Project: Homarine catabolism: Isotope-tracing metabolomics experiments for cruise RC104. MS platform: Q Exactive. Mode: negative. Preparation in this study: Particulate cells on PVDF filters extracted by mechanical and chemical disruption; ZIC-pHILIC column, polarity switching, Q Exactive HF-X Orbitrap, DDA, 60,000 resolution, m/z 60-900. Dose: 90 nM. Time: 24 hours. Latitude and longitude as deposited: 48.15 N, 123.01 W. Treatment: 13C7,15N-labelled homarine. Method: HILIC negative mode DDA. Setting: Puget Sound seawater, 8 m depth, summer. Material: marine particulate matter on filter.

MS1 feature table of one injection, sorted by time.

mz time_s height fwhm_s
196.9351 778 2.6e4 29
148.0323 778 1.7e4 36
75.9933 780 2.3e4 59
127.8962 780 1.4e4 18
121.0283 781 3.7e4 27
207.0503 781 2.4e4 23
61.0258 781 1.3e4 14
100.9448 781 1.3e4 60
323.0285 782 1.8e4 26
121.0315 782 1.5e4 17
101.0231 785 4.4e4 31
94.9630 785 4.0e4 53
205.0349 785 3.7e4 17
150.9584 785 1.9e4 39
274.8809 785 1.7e4 12
143.0340 785 1.2e4 21
145.0132 786 7.9e4 19
171.0055 786 6.5e4 27
167.9963 786 5.8e4 22
132.9832 786 3.0e4 32
138.0662 787 2.9e4 15
150.0299 787 2.1e4 14
140.0454 787 1.5e4 8
145.0509 789 9.1e4 7
61.1150 789 7.1e4 11
141.0003 789 6.9e4 27
61.0168 789 2.9e4 7
275.1249 789 2.3e4 15
152.0456 789 1.7e4 25
272.8644 789 1.2e4 41
162.0663 790 3.8e4 13
159.0289 790 2.8e4 24
65.9972 790 2.1e4 9
230.0666 790 1.7e4 16
138.9404 790 1.7e4 114
63.9913 790 1.7e4 43
127.0502 790 1.5e4 7
272.9242 790 1.4e4 9
120.0555 791 8.4e4 13
122.0348 791 7.4e4 12
131.0352 791 7.3e4 12
148.0506 791 7.2e4 14
133.0509 791 6.8e4 9
121.0508 791 6.1e4 13
130.0399 791 5.8e4 14
107.0432 791 5.8e4 13
177.0396 791 5.8e4 20
65.0132 791 5.4e4 11
118.0399 791 5.1e4 13
124.0505 791 4.6e4 14
157.0510 791 4.6e4 9
95.0238 791 4.5e4 11
171.0668 791 4.4e4 13
159.0666 791 3.8e4 13
90.0085 791 3.3e4 13
66.0085 791 3.2e4 9
146.0714 791 2.9e4 5
149.0458 791 2.8e4 17
160.0507 791 2.6e4 8
135.0552 791 2.1e4 14
172.0619 791 1.9e4 23
139.0503 791 1.8e4 9
119.0602 791 1.8e4 11
116.0242 791 1.7e4 10
61.0027 791 1.4e4 51
92.9744 791 1.4e4 31
151.0616 791 1.4e4 10
166.0613 791 1.3e4 8
98.0347 791 1.2e4 11
305.8742 793 1.7e4 27
412.8490 793 1.6e4 34
198.0780 793 1.6e4 14
421.0754 794 2.7e4 13
178.9331 794 1.5e4 34
100.0027 794 1.2e4 52
212.1325 795 3.7e4 46
211.9170 795 1.8e4 38
294.9034 795 1.7e4 18
61.0256 795 1.4e4 17
96.9105 795 1.4e4 56
344.8518 796 2.0e4 17
195.0293 796 1.3e4 21
262.9036 796 1.2e4 13
212.0944 798 8.9e4 10
212.0185 799 3.8e4 27
61.0166 799 2.5e4 17
211.0666 799 1.9e4 16
301.1628 800 3.8e4 17
182.9634 800 1.3e4 12
141.0003 802 7.0e4 15
136.0505 803 9.9e4 5
82.0398 803 8.3e4 34
110.0348 803 6.9e4 5
124.0505 803 5.9e4 6
68.0129 803 4.6e4 12
66.0085 803 3.9e4 5
146.0349 803 2.0e4 10
138.0298 803 1.6e4 10
273.1567 803 1.5e4 12
119.0603 803 1.4e4 12
